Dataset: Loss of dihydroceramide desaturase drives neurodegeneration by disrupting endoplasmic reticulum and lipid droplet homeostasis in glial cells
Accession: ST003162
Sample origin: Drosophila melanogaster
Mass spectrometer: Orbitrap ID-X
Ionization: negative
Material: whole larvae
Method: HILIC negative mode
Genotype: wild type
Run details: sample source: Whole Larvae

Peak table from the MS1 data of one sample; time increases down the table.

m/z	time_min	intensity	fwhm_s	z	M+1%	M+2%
110.940	1.86	6.1e4	66	-	-	-
191.020	1.86	5.3e4	6	-	-	-
116.035	1.86	2.9e4	8	-	-	-
165.019	1.86	2.2e4	6	-	-	-
143.108	1.86	7.5e4	4	-	-	-
83.025	1.86	7.0e4	3	-	-	-
357.089	1.86	6.2e4	6	1	11	-
129.019	1.86	5.7e4	5	-	-	-
112.052	1.86	5.0e4	6	-	-	-
114.020	1.86	2.7e4	4	-	-	-
171.066	1.86	1.7e4	9	-	-	-
277.119	1.86	1.4e4	6	-	-	-
155.010	1.88	1.4e5	3	1	6	-
97.041	1.88	4.8e4	5	-	-	-
95.980	1.88	3.9e4	5	-	-	-
129.092	1.88	2.7e4	17	-	-	-
157.052	1.88	1.9e4	5	-	-	-
393.059	1.89	1.5e5	5	1	12	-
136.943	1.89	1.1e5	56	-	-	-
227.202	1.89	7.2e4	65	-	-	-
111.020	1.89	4.9e4	5	-	-	-
124.991	1.89	1.7e4	17	-	-	-
90.028	1.90	1.5e5	2	-	-	-
143.108	1.90	8.2e4	4	-	-	-
129.019	1.92	4.3e4	3	-	-	-
103.040	1.94	7.9e4	9	-	-	-
95.980	1.94	4.2e4	9	-	-	-
76.970	1.95	6.8e4	3	-	-	-
747.675	1.95	2.6e4	5	3	106	-
116.929	1.96	9.0e4	3	-	-	-
143.108	1.96	7.7e4	2	-	-	-
147.066	1.96	2.0e4	16	-	-	-
157.052	1.96	1.8e4	5	1	10	-
88.004	1.96	1.6e4	10	-	-	-
194.046	1.97	2.0e4	16	-	-	-
95.980	1.98	3.6e4	2	-	-	-
141.021	1.98	3.3e4	10	-	-	-
160.040	1.99	5.1e4	5	-	-	-
151.040	2.01	5.1e4	5	-	-	-
93.035	2.04	4.1e4	4	-	-	-
393.059	2.04	1.4e4	6	1	22	-
178.087	2.04	1.4e4	8	1	15	-
192.067	2.04	1.2e5	7	-	-	-
204.030	2.04	1.2e5	12	1	10	-
137.024	2.04	8.7e4	3	-	-	-
143.108	2.04	7.7e4	3	-	-	-
76.970	2.04	6.3e4	5	-	-	-
160.040	2.04	6.1e4	8	1	8	-
178.073	2.04	2.4e4	8	-	-	-
78.959	2.04	2.4e4	6	-	-	-
210.077	2.05	4.0e4	7	1	11	-
146.046	2.05	2.9e4	45	-	-	-
88.004	2.06	1.5e4	5	-	-	-
103.040	2.07	6.1e4	12	-	-	-
96.977	2.08	2.8e4	16	-	-	-
231.007	2.09	9.0e4	11	1	8	-
112.052	2.09	5.1e4	7	-	-	-
114.056	2.09	4.1e4	20	-	-	-
116.025	2.10	3.8e4	3	-	-	-
95.980	2.10	4.2e4	5	-	-	-
199.170	2.10	2.7e4	64	-	-	-
96.970	2.10	2.5e4	10	-	-	-
116.928	2.11	1.4e5	31	-	-	-
143.108	2.11	8.2e4	6	-	-	-
151.040	2.11	7.6e4	10	-	-	-
194.906	2.11	4.7e4	26	-	-	-
129.092	2.11	2.9e4	5	-	-	-
181.037	2.11	1.8e4	43	-	-	-
109.942	2.11	1.7e4	19	-	-	-
99.926	2.11	1.6e4	15	-	-	-
78.959	2.12	3.0e4	8	-	-	-
141.021	2.15	3.6e4	3	-	-	-
125.036	2.15	2.1e4	12	-	-	-
78.919	2.19	4.7e4	4	-	-	-
97.041	2.19	4.5e4	10	-	-	-
157.052	2.19	2.1e4	11	-	-	-
93.035	2.20	1.0e5	11	-	-	-
349.140	2.20	9.0e4	8	1	16	-
137.940	2.20	6.9e4	23	-	-	-
112.052	2.20	5.3e4	6	-	-	-
98.025	2.20	3.2e4	6	-	-	-
103.040	2.24	5.1e4	22	-	-	-
97.041	2.24	4.4e4	3	-	-	-
119.025	2.24	3.5e4	5	-	-	-
143.108	2.25	8.6e4	5	-	-	-
114.056	2.25	4.3e4	6	-	-	-
90.010	2.25	3.2e4	28	-	-	-
107.025	2.25	2.6e4	30	-	-	-
157.052	2.25	2.2e4	8	-	-	-
140.010	2.27	2.0e4	3	-	-	-
129.019	2.30	5.6e4	23	-	-	-
129.039	2.30	4.1e4	10	-	-	-
194.068	2.30	2.1e4	9	-	-	-
112.986	2.31	1.7e4	3	-	-	-
137.940	2.31	8.4e4	6	-	-	-
140.010	2.31	6.3e4	3	-	-	-
112.052	2.32	5.1e4	6	-	-	-
95.980	2.33	4.2e4	4	-	-	-
93.001	2.33	2.6e4	30	-	-	-
99.926	2.33	1.7e4	27	-	-	-
83.025	2.34	8.5e4	3	-	-	-
134.047	2.35	1.7e5	2	-	-	-
137.024	2.35	1.0e5	10	-	-	-
80.917	2.35	8.9e4	18	-	-	-
166.054	2.35	8.9e4	52	-	-	-
111.020	2.35	3.6e4	17	-	-	-
91.022	2.36	1.2e5	49	-	-	-
76.970	2.36	8.8e4	30	-	-	-
257.078	2.36	2.2e4	13	1	11	-
255.233	2.37	1.7e5	70	-	-	-
283.264	2.37	1.5e5	70	-	-	-
140.010	2.37	8.5e4	7	1	4	-
78.919	2.37	7.1e4	10	-	-	-
112.052	2.37	6.8e4	7	-	-	-
99.020	2.37	6.4e4	46	-	-	-
92.025	2.37	5.3e4	6	-	-	-
97.041	2.37	4.9e4	8	-	-	-
114.056	2.37	4.7e4	10	-	-	-
114.936	2.37	3.5e4	41	-	-	-
117.929	2.37	1.6e4	35	-	-	-
172.036	2.37	1.3e4	8	-	-	-
143.108	2.38	9.2e4	19	-	-	-
116.025	2.38	4.5e4	20	-	-	-
108.020	2.39	1.6e4	55	-	-	-
130.087	2.40	4.4e4	45	-	-	-
141.021	2.40	4.3e4	7	-	-	-
97.041	2.40	4.1e4	7	-	-	-
129.019	2.41	6.3e4	16	-	-	-
119.025	2.42	4.0e4	12	-	-	-
117.019	2.42	2.4e4	45	-	-	-
90.028	2.45	3.8e4	4	-	-	-
92.025	2.46	5.6e4	4	-	-	-
109.942	2.46	3.0e4	23	-	-	-
107.025	2.46	3.0e4	16	-	-	-
299.077	2.46	2.0e4	10	1	12	-
89.026	2.46	1.4e4	10	-	-	-
137.940	2.47	1.2e5	7	-	-	-
116.929	2.47	9.4e4	3	-	-	-
90.010	2.47	3.8e4	16	-	-	-
112.052	2.48	5.4e4	5	-	-	-
136.892	2.48	5.3e4	4	-	-	-
107.036	2.49	2.4e4	10	-	-	-
130.041	2.49	2.0e4	40	-	-	-
98.025	2.50	2.8e4	4	-	-	-
135.044	2.51	1.7e4	8	-	-	-
91.040	2.52	9.7e4	5	-	-	-
78.919	2.53	4.3e4	8	-	-	-
309.095	2.53	2.1e4	9	-	-	-
266.090	2.53	1.8e4	12	1	18	-
302.066	2.54	1.3e5	10	-	-	-
115.076	2.54	4.6e4	53	-	-	-
114.056	2.54	4.3e4	4	-	-	-
141.021	2.54	4.3e4	10	-	-	-
304.063	2.54	3.8e4	9	1	12	-
71.014	2.54	2.7e4	7	-	-	-
153.023	2.54	1.4e4	72	-	-	-
74.025	2.55	3.2e4	30	-	-	-
103.040	2.56	4.4e4	3	-	-	-
94.982	2.56	1.3e4	7	-	-	-
119.025	2.57	4.7e4	6	-	-	-
97.041	2.57	4.4e4	2	-	-	-
90.010	2.57	4.0e4	7	1	6	-
98.967	2.57	2.7e4	5	-	-	-
130.041	2.57	2.0e4	4	-	-	-
158.119	2.57	1.3e4	13	-	-	-
143.108	2.58	9.0e4	6	-	-	-
411.108	2.58	2.8e4	12	-	-	-
136.892	2.59	1.0e5	4	-	-	-
135.895	2.59	3.9e4	9	-	-	-
76.970	2.60	8.4e4	6	-	-	-
141.021	2.60	4.7e4	3	-	-	-
107.025	2.60	3.7e4	2	-	-	-
157.052	2.60	2.8e4	17	-	-	-
96.977	2.60	2.8e4	15	-	-	-
112.052	2.61	5.8e4	23	1	5	-
130.041	2.61	1.8e4	2	-	-	-
438.059	2.61	1.7e4	7	-	-	-
354.119	2.61	1.6e4	10	1	19	-
436.062	2.61	1.5e4	8	1	19	-
357.138	2.62	1.1e5	10	1	11	-
194.082	2.62	5.9e4	12	-	-	-
97.041	2.62	5.1e4	4	-	-	-
103.040	2.62	4.2e4	4	-	-	-
395.112	2.62	1.7e4	11	-	-	-
208.028	2.62	1.4e4	14	-	-	-
111.020	2.63	1.3e5	2	-	-	-
137.940	2.63	1.2e5	5	-	-	-
121.041	2.63	3.9e4	26	-	-	-
109.942	2.63	3.4e4	8	-	-	-
98.967	2.63	3.4e4	4	-	-	-
143.108	2.64	8.0e4	1	-	-	-
114.056	2.64	3.9e4	5	-	-	-
80.917	2.65	3.1e4	6	-	-	-
137.940	2.66	1.1e5	2	-	-	-
99.020	2.66	5.6e4	5	-	-	-
110.025	2.66	2.8e4	3	-	-	-
136.052	2.66	1.7e4	31	-	-	-
114.936	2.67	4.0e4	6	-	-	-
324.986	2.67	1.9e4	6	-	-	-
217.083	2.67	1.5e4	21	-	-	-
141.021	2.68	5.5e4	4	-	-	-
119.025	2.68	5.3e4	3	-	-	-
116.025	2.68	5.1e4	8	-	-	-
196.065	2.68	1.3e4	4	-	-	-
110.025	2.70	6.7e4	2	-	-	-
134.047	2.71	1.2e5	3	-	-	-
322.988	2.71	1.9e4	7	-	-	-
114.936	2.71	4.0e4	3	-	-	-
189.004	2.71	1.8e4	20	-	-	-
132.929	2.71	1.4e4	60	-	-	-
112.023	2.72	5.5e4	3	-	-	-
135.895	2.72	4.3e4	18	-	-	-
139.938	2.72	2.1e4	41	-	-	-
136.052	2.72	2.0e4	5	-	-	-
137.892	2.72	1.6e4	25	-	-	-
83.025	2.73	1.2e5	8	-	-	-
110.025	2.73	1.1e5	2	-	-	-
134.047	2.73	1.0e5	8	-	-	-
91.030	2.73	6.2e4	2	-	-	-
130.041	2.73	2.2e4	3	-	-	-
118.041	2.73	1.5e4	42	-	-	-
157.123	2.74	6.7e4	75	-	-	-
141.021	2.74	6.1e4	3	-	-	-
115.076	2.74	5.4e4	40	-	-	-
130.931	2.74	3.3e4	78	-	-	-
118.051	2.74	2.2e4	89	-	-	-
201.071	2.74	1.7e4	4	-	-	-
202.091	2.74	1.6e4	7	-	-	-
279.030	2.74	4.0e4	4	-	-	-
107.025	2.74	3.6e4	9	-	-	-
196.065	2.74	2.0e4	4	-	-	-
186.114	2.74	1.8e4	45	-	-	-
125.900	2.74	1.4e4	3	-	-	-
281.027	2.74	1.3e4	5	-	-	-
88.040	2.75	7.7e4	7	-	-	-
112.023	2.75	7.1e4	8	-	-	-
116.025	2.75	6.0e4	5	1	9	10
133.041	2.75	2.2e4	21	-	-	-
202.063	2.75	1.6e4	3	-	-	-
144.057	2.75	1.5e4	9	-	-	-
92.025	2.76	6.9e4	9	-	-	-
281.249	2.76	3.2e4	53	-	-	-
279.048	2.77	3.4e4	5	-	-	-
130.041	2.77	2.3e4	2	-	-	-
136.892	2.77	1.2e5	17	-	-	-
152.035	2.77	5.6e4	11	-	-	-
74.025	2.77	3.3e4	18	-	-	-
283.040	2.77	2.5e4	10	-	-	-
124.040	2.77	2.2e4	14	-	-	-
132.900	2.77	2.2e4	28	-	-	-
112.017	2.77	1.3e4	10	-	-	-
122.025	2.78	2.6e4	7	-	-	-
153.031	2.78	1.6e4	13	-	-	-
135.031	2.79	1.7e5	2	-	-	-
141.021	2.79	7.3e4	4	-	-	-
91.030	2.79	5.8e4	3	1	8	-
114.936	2.79	5.3e4	4	-	-	-
94.030	2.79	1.8e4	11	-	-	-
202.071	2.80	1.5e5	3	-	-	-
137.941	2.80	1.1e5	18	-	-	-
487.133	2.80	5.8e4	8	1	20	-
90.010	2.80	5.5e4	10	-	-	-
129.092	2.80	4.6e4	48	-	-	-
173.489	2.80	4.5e4	3	-	-	-
140.035	2.80	4.4e4	10	-	-	-
82.030	2.80	3.5e4	14	-	-	-
284.268	2.80	3.1e4	45	-	-	-
155.002	2.80	2.7e4	26	-	-	-
144.020	2.80	1.6e4	26	-	-	-
110.025	2.80	1.4e5	4	-	-	-
143.108	2.80	1.0e5	48	1	14	-
286.068	2.80	7.9e4	9	1	10	-
303.083	2.80	4.5e4	10	-	-	-
106.041	2.80	2.9e4	62	-	-	-
248.054	2.80	1.5e4	9	-	-	-
325.184	2.80	1.4e4	9	-	-	-
113.024	2.80	1.4e4	10	-	-	-
171.068	2.80	1.3e4	8	-	-	-
200.057	2.81	1.0e5	10	1	11	33
202.084	2.81	9.3e4	3	-	-	-
88.040	2.81	7.5e4	10	-	-	-
98.967	2.81	7.1e4	10	-	-	-
114.056	2.81	4.4e4	17	-	-	-
109.942	2.81	3.6e4	18	-	-	-
130.041	2.81	3.0e4	5	-	-	-
256.237	2.81	2.8e4	56	-	-	-
201.071	2.81	2.7e4	5	-	-	-
244.060	2.81	2.7e4	11	-	-	-
187.098	2.81	2.2e4	6	-	-	-
306.058	2.81	2.0e4	12	-	-	-
112.004	2.81	1.6e4	19	-	-	-
159.103	2.81	1.5e4	8	-	-	-
245.078	2.81	1.5e4	5	-	-	-
282.252	2.81	1.5e4	5	-	-	-
76.970	2.82	1.2e5	15	-	-	-
202.085	2.82	1.2e5	3	-	-	-
202.087	2.82	5.7e4	4	-	-	-
173.488	2.82	5.2e4	5	-	-	-
112.986	2.82	4.7e4	48	-	-	-
157.052	2.82	3.6e4	16	-	-	-
98.025	2.82	3.5e4	75	-	-	-
94.925	2.82	3.4e4	11	-	-	-
132.020	2.82	2.7e4	71	-	-	-
158.036	2.82	1.4e4	27	-	-	-
282.033	2.82	1.3e4	10	-	-	-
95.980	2.83	4.5e4	37	-	-	-
202.072	2.83	1.2e5	3	-	-	-
119.025	2.83	6.4e4	16	-	-	-
103.040	2.83	5.4e4	51	-	-	-
280.036	2.83	3.9e4	11	-	-	-
243.055	2.83	2.8e4	5	-	-	-
281.027	2.83	1.9e4	10	-	-	-
246.057	2.84	4.1e4	43	-	-	-
122.025	2.84	2.8e4	5	-	-	-
116.934	2.84	2.3e4	72	-	-	-
96.977	2.84	2.1e4	5	-	-	-
91.030	2.85	5.9e4	8	-	-	-
202.067	2.85	5.5e4	9	-	-	-
107.025	2.85	4.8e4	17	-	-	-
495.118	2.85	3.9e4	12	-	-	-
260.104	2.85	3.4e4	13	-	-	-
196.065	2.85	2.3e4	6	-	-	-
121.030	2.85	2.2e4	10	-	-	-
181.052	2.85	2.1e4	15	-	-	-
202.092	2.85	1.8e4	5	-	-	-
111.937	2.85	1.6e4	38	-	-	-
125.899	2.85	1.3e4	10	-	-	-
282.046	2.85	1.3e4	4	-	-	-
178.051	2.86	1.7e5	35	-	-	-
121.041	2.86	4.7e4	85	-	-	-
279.050	2.86	2.4e4	11	-	-	-
96.978	2.86	2.1e4	4	-	-	-
279.053	2.86	1.5e4	10	-	-	-
311.168	2.86	1.5e4	9	-	-	-
116.025	2.87	7.3e4	10	-	-	-
243.057	2.87	1.7e4	3	-	-	-
130.041	2.88	2.6e4	7	-	-	-
92.025	2.89	1.7e5	6	1	6	-
202.061	2.89	2.2e4	12	-	-	-
96.009	2.89	1.4e4	68	-	-	-
136.028	2.89	2.1e4	11	-	-	-
202.072	2.92	3.4e4	5	-	-	-
96.977	2.92	2.1e4	6	-	-	-
92.025	2.92	1.7e5	4	-	-	-
193.072	2.92	7.7e4	12	1	11	-
76.970	2.92	7.4e4	9	-	-	-
196.065	2.92	2.2e4	2	-	-	-
171.008	2.93	1.7e5	11	-	-	-
96.970	2.93	1.6e5	2	-	-	-
114.936	2.94	4.2e4	8	-	-	-
215.104	2.96	2.1e4	14	-	-	-
173.005	2.97	6.1e4	11	-	-	-
91.022	2.97	5.9e4	9	-	-	-
88.040	2.97	4.4e4	6	-	-	-
229.049	2.97	3.7e4	11	-	-	-
196.065	2.97	1.9e4	2	-	-	-
92.025	2.98	1.5e5	4	-	-	-
110.940	2.98	4.1e4	4	-	-	-
92.928	2.99	4.4e4	24	-	-	-
91.030	2.99	3.4e4	4	-	-	-
134.048	2.99	2.8e4	3	-	-	-
130.041	2.99	2.2e4	3	-	-	-
96.970	3.01	1.3e5	3	-	-	-
196.065	3.01	1.6e4	3	-	-	-
130.087	3.03	4.4e4	4	-	-	-
92.025	3.04	9.9e4	3	-	-	-
88.040	3.04	4.0e4	2	-	-	-
313.086	3.04	3.9e4	8	1	11	-
185.093	3.05	8.9e4	3	1	9	-
157.052	3.06	2.3e4	9	-	-	-
236.079	3.06	2.2e4	13	-	-	-
196.065	3.06	1.6e4	3	-	-	-
292.140	3.06	1.5e4	6	-	-	-
72.943	3.07	1.5e4	16	-	-	-
70.946	3.07	2.0e4	18	-	-	-
130.041	3.09	2.0e4	6	1	11	-
196.065	3.10	1.4e4	3	-	-	-
88.040	3.11	3.9e4	4	-	-	-
142.999	3.12	2.4e4	13	-	-	-
132.868	3.14	4.3e4	31	-	-	-
196.065	3.15	1.7e4	3	-	-	-
135.945	3.17	1.3e5	7	-	-	-
88.040	3.17	4.8e4	6	-	-	-
110.940	3.17	4.1e4	41	-	-	-
187.072	3.17	1.4e4	34	-	-	-
231.007	3.17	1.4e4	28	-	-	-
162.042	3.18	3.8e4	9	-	-	-
96.977	3.19	1.5e4	13	-	-	-
135.031	3.20	8.5e4	13	-	-	-
141.021	3.20	5.8e4	8	-	-	-
91.022	3.21	5.6e4	9	-	-	-
91.030	3.21	4.0e4	15	-	-	-
112.052	3.21	3.0e4	4	-	-	-
351.084	3.21	2.3e4	12	-	-	-
330.919	3.21	1.5e4	17	-	-	-
76.970	3.21	4.2e4	13	-	-	-
130.041	3.21	2.3e4	11	1	9	-
141.031	3.21	2.1e4	22	-	-	-
135.945	3.23	1.2e5	6	-	-	-
178.051	3.24	1.4e5	13	-	-	-
